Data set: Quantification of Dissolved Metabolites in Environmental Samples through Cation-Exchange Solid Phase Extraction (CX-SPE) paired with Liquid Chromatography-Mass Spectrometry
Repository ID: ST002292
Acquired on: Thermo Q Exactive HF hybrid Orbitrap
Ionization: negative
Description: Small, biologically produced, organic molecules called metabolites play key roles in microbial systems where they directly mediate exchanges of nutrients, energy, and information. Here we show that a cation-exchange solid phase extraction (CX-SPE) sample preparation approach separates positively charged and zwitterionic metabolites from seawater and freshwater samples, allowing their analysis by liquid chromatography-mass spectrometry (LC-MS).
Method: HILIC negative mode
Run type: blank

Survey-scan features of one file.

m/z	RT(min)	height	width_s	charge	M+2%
288.058	2.77	4.7e4	34	-	-
123.901	2.79	9.4e4	4	-	-
119.034	2.79	8.6e4	13	-	-
127.003	2.79	3.9e4	10	-	-
78.973	2.79	3.9e4	13	-	-
61.017	2.80	6.3e4	23	-	-
272.019	2.82	1.6e5	159	-	-
378.146	2.82	8.4e4	43	-	-
94.962	2.82	4.5e4	35	-	-
143.993	2.83	5.2e4	8	-	-
229.145	2.83	5.0e4	15	-	-
167.053	2.85	1.4e5	32	-	-
132.867	2.85	1.2e5	65	-	-
346.872	2.85	5.6e4	19	-	-
161.947	2.85	4.2e4	4	-	-
109.941	2.85	4.1e4	24	-	-
123.901	2.86	1.8e5	5	-	-
339.905	2.86	1.7e5	9	-	-
139.996	2.86	9.6e4	9	-	-
169.833	2.86	9.4e4	11	-	-
125.899	2.86	7.9e4	9	-	-
61.010	2.86	5.8e4	21	-	-
95.968	2.86	5.6e4	11	-	-
143.965	2.86	5.5e4	5	-	-
313.932	2.86	4.9e4	5	-	-
140.395	2.88	8.4e4	9	-	-
167.836	2.88	8.1e4	10	-	-
527.982	2.88	7.1e4	12	-	-
280.940	2.88	5.8e4	4	-	-
340.988	2.88	4.4e4	7	-	-
246.008	2.88	4.2e4	26	-	-
538.019	2.90	1.4e5	6	-	-
145.040	2.90	1.2e5	32	-	-
123.950	2.90	7.6e4	11	-	-
97.947	2.90	6.5e4	7	-	-
241.218	2.90	4.8e4	15	-	-
140.962	2.91	2.1e5	11	-	-
81.952	2.91	1.9e5	9	-	-
173.926	2.91	1.3e5	14	-	-
139.537	2.91	9.9e4	7	-	-
528.006	2.91	9.1e4	11	-	-
227.214	2.91	7.1e4	27	-	-
61.005	2.91	5.9e4	20	-	-
117.045	2.91	4.8e4	10	-	-
61.001	2.93	2.4e5	7	-	-
122.962	2.93	9.1e4	10	-	-
243.008	2.93	7.4e4	21	-	-
281.249	2.93	5.9e4	51	-	-
185.154	2.93	4.3e4	28	-	-
90.009	2.94	2.3e5	6	-	-
121.040	2.94	1.4e5	6	-	-
158.071	2.94	5.7e4	8	-	-
84.044	2.94	5.2e4	18	-	-
134.059	2.94	5.2e4	6	-	-
133.051	2.96	3.1e5	7	-	-
201.022	2.96	3.1e5	16	-	-
122.035	2.96	2.2e5	4	-	-
93.008	2.96	1.6e5	9	-	-
108.019	2.96	1.2e5	5	-	-
161.046	2.96	1.1e5	5	-	-
125.035	2.96	9.2e4	40	-	-
61.027	2.96	6.6e4	7	-	-
224.943	2.96	6.3e4	17	-	-
151.039	2.96	6.1e4	11	-	-
147.019	2.96	5.1e4	17	-	-
175.924	2.96	4.7e4	9	-	-
96.044	2.97	4.6e4	51	-	-
212.131	2.99	6.2e4	6	-	-
205.017	2.99	4.7e4	17	-	-
186.015	3.02	6.2e4	7	-	-
184.991	3.04	4.5e4	39	-	-
129.030	3.04	4.2e4	91	-	-
312.172	3.04	4.1e4	32	-	-
170.101	3.04	3.9e4	18	-	-
61.037	3.05	5.1e4	6	-	-
159.030	3.05	4.4e4	7	-	-
188.939	3.07	8.1e4	81	-	-
83.049	3.08	1.1e5	37	-	-
215.002	3.08	7.2e4	9	-	-
212.134	3.08	5.7e4	7	-	-
326.188	3.08	4.8e4	26	-	-
227.208	3.10	5.6e4	8	-	-
183.999	3.10	5.4e4	9	-	-
166.981	3.10	4.6e4	9	-	-
215.010	3.10	4.3e4	15	-	-
168.030	3.10	3.9e4	16	-	-
128.054	3.11	9.8e4	15	-	-
229.018	3.13	8.0e4	18	-	-
130.057	3.13	6.7e4	11	-	-
135.067	3.14	1.3e5	19	-	-
169.053	3.14	9.6e4	22	-	-
88.003	3.14	7.2e4	12	-	-
237.090	3.14	5.5e4	7	-	-
61.001	3.16	2.8e5	6	-	-
151.006	3.16	5.7e4	21	-	-
182.996	3.18	1.5e5	13	-	-
61.027	3.18	7.1e4	10	-	-
88.998	3.18	6.3e4	8	-	-
126.952	3.19	1.7e5	7	-	-
61.996	3.21	3.1e5	37	-	-
213.023	3.21	1.9e5	19	-	-
196.025	3.21	8.5e4	13	-	-
93.019	3.21	6.8e4	4	-	-
165.041	3.21	5.5e4	40	-	-
124.051	3.22	3.2e5	10	-	-
111.055	3.22	2.4e5	13	-	-
95.024	3.22	2.2e5	12	-	-
148.070	3.22	1.7e5	19	-	-
202.073	3.22	1.3e5	6	-	-
196.910	3.22	1.2e5	9	-	-
160.062	3.22	1.2e5	7	-	-
111.019	3.22	1.1e5	18	-	-
104.024	3.22	9.8e4	8	-	-
152.046	3.22	8.2e4	26	-	-
137.046	3.22	7.5e4	11	-	-
164.082	3.22	7.3e4	17	-	-
152.035	3.22	7.3e4	10	-	-
166.957	3.22	7.2e4	22	-	-
84.044	3.22	6.6e4	29	-	-
85.003	3.22	5.9e4	8	-	-
199.062	3.22	5.7e4	12	-	-
112.039	3.22	5.6e4	17	-	-
84.027	3.22	5.4e4	35	-	-
200.057	3.22	4.9e4	16	-	-
112.014	3.22	4.0e4	24	-	-
186.078	3.24	2.9e5	20	-	-
210.059	3.24	2.7e5	22	1	-
90.009	3.24	2.6e5	5	-	-
96.056	3.24	2.4e5	12	-	-
172.062	3.24	2.3e5	9	-	-
135.067	3.24	2.2e5	4	-	-
175.062	3.24	2.2e5	9	-	-
144.056	3.24	2.2e5	17	-	-
123.067	3.24	2.2e5	8	-	-
177.078	3.24	2.1e5	17	-	-
173.083	3.24	2.1e5	8	-	-
108.056	3.24	2.1e5	8	-	-
116.024	3.24	2.1e5	5	-	-
149.046	3.24	1.9e5	5	-	-
162.067	3.24	1.9e5	23	-	-
146.072	3.24	1.9e5	13	-	-
162.078	3.24	1.9e5	16	-	-
189.078	3.24	1.8e5	18	-	-
121.040	3.24	1.7e5	8	-	-
174.078	3.24	1.7e5	4	-	-
89.013	3.24	1.6e5	4	-	-
161.083	3.24	1.6e5	5	-	-
225.089	3.24	1.5e5	5	-	-
134.071	3.24	1.5e5	13	-	-
185.082	3.24	1.4e5	22	-	-
190.073	3.24	1.4e5	21	-	-
119.060	3.24	1.4e5	5	-	-
156.056	3.24	1.3e5	5	-	-
183.067	3.24	1.2e5	4	-	-
158.046	3.24	1.2e5	6	-	-
216.089	3.24	1.2e5	9	-	-
173.046	3.24	1.1e5	17	-	-
133.040	3.24	1.1e5	12	-	-
200.094	3.24	1.1e5	18	-	-
146.035	3.24	1.1e5	5	-	-
199.073	3.24	1.1e5	4	-	-
191.093	3.24	1.0e5	21	-	-
161.046	3.24	1.0e5	5	-	-
93.045	3.24	9.4e4	35	-	-
204.089	3.24	9.3e4	8	-	-
135.056	3.24	9.2e4	26	-	-
148.062	3.24	8.8e4	5	-	-
151.062	3.24	8.6e4	7	-	-
135.030	3.24	8.4e4	12	-	-
188.094	3.24	8.2e4	5	-	-
174.067	3.24	8.2e4	6	-	-
115.029	3.24	7.8e4	4	-	-
201.089	3.24	7.1e4	13	-	-
126.904	3.24	6.9e4	14	-	-
146.046	3.24	6.6e4	7	-	-
224.093	3.24	6.1e4	16	-	-
180.077	3.24	5.9e4	12	-	-
193.073	3.24	5.8e4	7	-	-
182.047	3.24	5.1e4	20	-	-
187.073	3.24	5.1e4	14	-	-
176.057	3.24	4.9e4	13	-	-
114.055	3.24	4.6e4	18	-	-
153.030	3.24	4.5e4	15	-	-
205.073	3.24	4.5e4	15	-	-
153.066	3.24	3.9e4	13	-	-
212.131	3.25	7.7e4	22	-	-
226.018	3.25	7.1e4	22	-	-
260.130	3.25	4.8e4	43	-	-
328.156	3.25	4.5e4	33	-	-
227.202	3.27	2.2e5	292	-	-
114.068	3.27	6.9e4	25	-	-
110.939	3.27	4.0e4	42	-	-
137.035	3.29	1.4e5	28	-	-
269.103	3.29	4.5e4	41	-	-
135.035	3.29	4.4e4	24	-	-
61.001	3.30	3.0e5	5	-	-
134.009	3.30	5.6e4	11	-	-
154.080	3.32	1.0e5	19	-	-
229.084	3.32	6.3e4	20	-	-
61.017	3.33	1.1e5	4	-	-
196.065	3.33	9.6e4	15	-	-
101.035	3.33	4.3e4	40	-	-
115.998	3.35	6.9e4	11	-	-
61.027	3.35	6.3e4	7	-	-
257.240	3.35	4.1e4	32	-	-
194.906	3.36	1.1e5	33	-	-
68.024	3.36	5.3e4	13	-	-
140.046	3.36	5.0e4	8	-	-
82.960	3.36	4.7e4	58	-	-
197.083	3.36	4.6e4	7	-	-
215.010	3.36	4.3e4	8	-	-
198.078	3.38	2.0e5	17	-	-
108.019	3.38	1.8e5	7	-	-
69.008	3.38	1.5e5	6	-	-
76.987	3.38	1.5e5	5	-	-
210.078	3.38	1.2e5	10	-	-
227.105	3.38	7.9e4	17	-	-
158.072	3.38	7.5e4	37	-	-
134.059	3.38	7.4e4	18	-	-
92.032	3.38	7.1e4	16	-	-
155.035	3.38	7.0e4	10	-	-
79.029	3.38	7.0e4	7	-	-
211.074	3.38	6.1e4	42	-	-
200.173	3.38	6.0e4	28	-	-
150.030	3.38	5.8e4	9	-	-
229.145	3.38	5.7e4	35	-	-
100.003	3.38	5.4e4	25	-	-
123.019	3.38	5.1e4	24	-	-
131.043	3.38	5.0e4	13	-	-
134.046	3.38	4.3e4	22	-	-
131.061	3.38	4.1e4	8	-	-
117.928	3.38	4.1e4	29	-	-
187.051	3.38	4.0e4	9	-	-
214.081	3.39	2.4e5	16	-	-
167.053	3.39	1.3e5	7	-	-
129.055	3.39	1.1e5	25	-	-
134.864	3.39	1.0e5	32	-	-
179.057	3.39	5.8e4	14	-	-
139.975	3.39	5.1e4	16	-	-
154.050	3.39	4.8e4	15	-	-
243.088	3.39	4.0e4	9	-	-
208.934	3.41	1.6e5	46	-	-
112.070	3.41	9.8e4	20	-	-
136.040	3.41	8.0e4	17	-	-
211.277	3.41	7.8e4	14	-	-
212.877	3.41	7.7e4	25	-	-
185.045	3.41	6.4e4	36	-	-
199.097	3.41	5.5e4	29	-	-
228.070	3.41	5.5e4	38	-	-
93.008	3.43	2.1e5	22	-	-
119.024	3.43	1.2e5	13	-	-
142.040	3.43	8.6e4	20	-	-
239.106	3.43	8.1e4	24	-	-
203.093	3.43	7.9e4	36	-	-
139.050	3.43	7.2e4	29	-	-
237.090	3.43	6.7e4	21	-	-
147.031	3.43	6.5e4	33	-	-
146.054	3.43	5.9e4	19	-	-
160.991	3.43	5.8e4	11	-	-
199.062	3.43	5.5e4	9	-	-
170.046	3.43	5.0e4	15	-	-
147.056	3.43	5.0e4	17	-	-
234.999	3.43	4.5e4	6	-	-
207.050	3.44	4.0e4	50	-	-
130.991	3.44	4.0e4	7	-	-
214.018	3.46	2.3e5	18	-	-
88.039	3.46	9.7e4	14	-	-
123.027	3.46	7.5e4	26	-	-
117.019	3.46	6.8e4	23	-	-
170.072	3.46	4.4e4	25	-	-
215.068	3.46	4.3e4	22	-	-
183.992	3.47	1.5e5	12	-	-
61.027	3.47	7.1e4	8	-	-
168.030	3.49	6.7e4	20	-	-
181.991	3.49	5.5e4	19	-	-
61.017	3.49	5.2e4	7	-	-
310.957	3.49	4.1e4	7	-	-
134.071	3.50	1.9e5	7	-	-
160.051	3.50	1.3e5	21	-	-
109.051	3.50	1.1e5	9	-	-
102.055	3.50	9.2e4	37	-	-
216.089	3.50	8.9e4	7	-	-
122.071	3.50	7.2e4	11	-	-
95.060	3.50	5.8e4	21	-	-
126.030	3.50	4.0e4	5	-	-
127.039	3.52	2.4e5	38	-	-
133.059	3.52	7.2e4	6	-	-
108.039	3.52	6.1e4	7	-	-
165.019	3.52	5.8e4	111	-	-
242.105	3.52	5.7e4	7	-	-
166.014	3.52	5.5e4	21	-	-
199.098	3.52	5.0e4	80	-	-
176.094	3.52	4.7e4	11	-	-
193.073	3.52	4.3e4	5	-	-
221.082	3.52	4.2e4	11	-	-
421.170	3.52	4.1e4	11	-	-
269.249	3.52	4.0e4	22	-	-
379.138	3.52	3.9e4	14	-	-
108.019	3.55	2.5e5	7	-	-
108.056	3.55	2.4e5	7	-	-
123.067	3.55	2.4e5	9	-	-
142.014	3.55	2.2e5	11	-	-
164.046	3.55	7.8e4	41	-	-
199.073	3.55	7.3e4	22	-	-
188.057	3.55	7.1e4	8	-	-
179.057	3.55	6.7e4	9	-	-
176.082	3.55	6.6e4	33	-	-
187.073	3.55	6.2e4	8	-	-
127.990	3.55	5.9e4	10	-	-
119.043	3.55	5.3e4	16	-	-
111.044	3.55	4.1e4	17	-	-
163.006	3.58	1.0e5	15	-	-
141.074	3.58	8.6e4	19	-	-
227.057	3.58	4.1e4	38	-	-
148.952	3.60	2.0e5	138	-	-
260.130	3.60	5.7e4	12	-	-
87.019	3.63	1.0e5	15	-	-
212.130	3.63	6.9e4	7	-	-
153.030	3.63	5.2e4	25	-	-
146.043	3.63	4.7e4	16	-	-
212.018	3.64	7.3e4	72	-	-
146.965	3.64	6.2e4	37	-	-
103.039	3.66	1.1e5	26	-	-
187.036	3.66	8.7e4	17	-	-
154.014	3.66	7.5e4	13	-	-
78.973	3.66	5.3e4	27	-	-
139.998	3.66	5.1e4	8	-	-
158.126	3.66	5.1e4	31	-	-
94.996	3.66	4.6e4	90	-	-
230.013	3.67	7.1e4	11	-	-
111.008	3.67	5.2e4	24	-	-
124.001	3.67	4.0e4	7	-	-
215.002	3.69	2.4e5	11	-	-
127.076	3.71	7.1e4	11	-	-
225.981	3.72	1.2e5	6	-	-
162.019	3.72	8.5e4	7	-	-
139.014	3.72	8.4e4	6	-	-
189.981	3.72	7.9e4	6	-	-
155.071	3.72	5.9e4	6	-	-
246.008	3.72	5.2e4	7	-	-
167.053	3.74	1.2e5	31	-	-
94.040	3.74	8.3e4	10	-	-
61.036	3.74	7.1e4	15	-	-
242.049	3.74	5.7e4	17	-	-
138.030	3.74	5.0e4	47	-	-
199.061	3.74	4.4e4	34	-	-
229.084	3.74	3.9e4	10	-	-
69.008	3.75	1.7e5	8	-	-
111.019	3.75	1.2e5	7	-	-
76.987	3.75	1.2e5	10	-	-
84.019	3.75	9.7e4	18	-	-
200.094	3.75	9.3e4	9	-	-
79.029	3.75	8.7e4	9	-	-
76.003	3.75	6.1e4	12	-	-
176.057	3.75	4.9e4	38	-	-
243.993	3.75	4.9e4	9	-	-
202.978	3.75	4.4e4	9	-	-
386.183	3.75	4.1e4	5	-	-
255.100	3.75	4.1e4	20	-	-
155.988	3.77	1.2e5	6	-	-
94.962	3.77	4.5e4	113	-	-
61.996	3.78	3.1e5	14	-	-
121.954	3.78	2.5e5	10	-	-
162.067	3.78	1.7e5	7	-	-
93.008	3.78	1.7e5	15	-	-
123.067	3.78	1.5e5	7	-	-
161.083	3.78	1.3e5	14	-	-
194.076	3.78	1.2e5	43	-	-
190.073	3.78	9.9e4	6	-	-
230.105	3.78	7.3e4	9	-	-
155.035	3.78	6.7e4	5	-	-
204.089	3.78	6.7e4	8	-	-
221.154	3.78	5.9e4	29	-	-
243.100	3.78	5.5e4	21	-	-
117.045	3.78	5.4e4	14	-	-
180.077	3.78	4.4e4	7	-	-
134.035	3.80	3.0e5	19	-	-
122.035	3.80	2.7e5	7	-	-
138.066	3.80	2.4e5	7	-	-
65.997	3.80	2.4e5	7	-	-
107.024	3.80	2.1e5	7	-	-
95.951	3.80	1.7e5	10	-	-
93.972	3.80	1.6e5	9	-	-
134.071	3.80	1.3e5	7	-	-
106.980	3.80	8.1e4	10	-	-
98.035	3.80	6.8e4	7	-	-
92.032	3.80	6.8e4	8	-	-
115.003	3.80	6.3e4	109	-	-
149.083	3.80	5.5e4	38	-	-
125.071	3.80	5.2e4	14	-	-
250.145	3.80	4.7e4	53	-	-
157.011	3.80	4.6e4	51	-	-
140.964	3.80	4.0e4	8	-	-
78.966	3.82	2.1e5	111	-	-
157.086	3.82	7.3e4	7	-	-
205.050	3.82	4.3e4	6	-	-
185.154	3.82	3.9e4	88	-	-
170.975	3.83	1.3e5	10	-	-
258.921	3.83	6.2e4	42	-	-
471.944	3.83	5.2e4	10	-	-
